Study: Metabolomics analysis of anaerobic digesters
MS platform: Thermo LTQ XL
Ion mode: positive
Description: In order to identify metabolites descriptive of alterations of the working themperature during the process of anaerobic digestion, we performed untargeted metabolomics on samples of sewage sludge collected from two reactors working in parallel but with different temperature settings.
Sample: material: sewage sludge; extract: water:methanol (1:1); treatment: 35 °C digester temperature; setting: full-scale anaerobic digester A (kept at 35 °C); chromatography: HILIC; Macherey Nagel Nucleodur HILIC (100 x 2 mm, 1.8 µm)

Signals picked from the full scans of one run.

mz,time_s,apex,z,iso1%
611.355,595,9.1e3,-,-
796.414,595,9.0e3,-,-
224.070,596,4.3e4,-,-
286.120,596,4.0e4,-,-
286.107,596,3.7e4,-,-
247.057,596,2.7e4,-,-
64.015,596,8.8e3,-,-
165.109,597,1.7e5,1,5
508.324,597,3.9e4,-,-
197.059,597,2.3e4,-,-
202.155,597,1.2e4,-,-
205.118,597,1.0e4,-,-
523.000,598,2.6e4,3,71
274.273,598,2.0e4,-,-
364.091,598,1.9e4,-,-
246.144,598,1.7e4,-,-
786.453,598,1.2e4,-,-
263.178,599,1.0e5,-,-
449.217,599,5.8e4,-,-
281.189,599,4.5e4,-,-
343.019,599,2.4e4,-,-
378.979,599,2.0e4,-,-
342.027,599,2.0e4,-,-
144.101,599,1.9e4,-,-
164.140,599,1.4e4,-,-
537.675,599,1.4e4,-,-
164.049,599,1.3e4,-,-
330.151,599,1.3e4,-,-
164.080,599,1.3e4,-,-
164.171,599,1.1e4,-,-
166.106,600,1.3e5,-,-
164.107,600,6.8e4,-,-
164.103,600,1.1e4,-,-
165.116,600,9.5e3,-,-
361.120,602,2.0e4,-,-
286.100,602,1.4e4,-,-
303.076,602,1.7e5,-,-
320.083,602,6.4e4,-,-
320.112,602,4.1e4,-,-
370.295,602,1.9e4,-,-
301.847,602,9.5e3,-,-
605.127,603,3.4e5,-,-
320.075,603,3.4e4,-,-
320.114,603,2.5e4,-,-
320.012,603,2.0e4,-,-
319.928,603,1.7e4,-,-
324.086,603,1.1e4,-,-
304.063,604,7.1e4,-,-
321.090,604,5.8e4,-,-
607.122,604,5.3e4,-,-
307.059,604,2.8e4,-,-
362.104,604,1.5e4,-,-
286.102,604,1.1e4,-,-
613.639,605,1.7e4,-,-
82.096,605,1.3e4,-,-
303.073,606,2.2e5,-,-
606.131,606,4.7e4,-,-
303.094,606,3.9e4,-,-
451.065,606,3.8e4,-,-
630.668,606,2.9e4,2,64
305.057,606,2.5e4,-,-
305.055,606,1.6e4,-,-
361.121,606,1.3e4,-,-
303.053,607,5.8e4,-,-
303.046,607,4.0e4,-,-
303.221,607,3.9e4,-,-
303.091,607,3.4e4,-,-
303.099,607,3.0e4,-,-
343.023,607,1.5e4,-,-
149.004,607,1.3e4,-,-
303.041,608,4.0e4,-,-
303.024,608,1.5e4,-,-
304.296,608,1.3e4,-,-
303.108,609,1.9e4,-,-
303.028,609,1.6e4,-,-
320.068,609,1.5e4,-,-
168.068,609,1.2e4,-,-
302.992,609,2.7e4,-,-
303.032,609,2.5e4,-,-
304.078,609,2.3e4,-,-
303.103,609,2.2e4,-,-
303.021,609,1.4e4,-,-
320.130,609,1.2e4,-,-
189.123,610,2.8e4,-,-
458.346,610,2.5e4,-,-
414.321,610,2.2e4,-,-
320.055,610,1.0e4,-,-
303.144,611,2.4e4,-,-
451.066,611,2.1e4,-,-
391.284,612,9.8e3,-,-
303.060,613,1.5e5,-,-
268.103,613,9.1e4,-,-
164.106,613,4.8e4,-,-
382.041,613,2.3e4,-,-
114.091,613,1.3e4,-,-
151.096,613,1.1e4,-,-
268.098,614,4.5e4,-,-
288.118,614,2.7e4,-,-
643.084,614,2.7e4,-,-
242.087,614,1.8e4,-,-
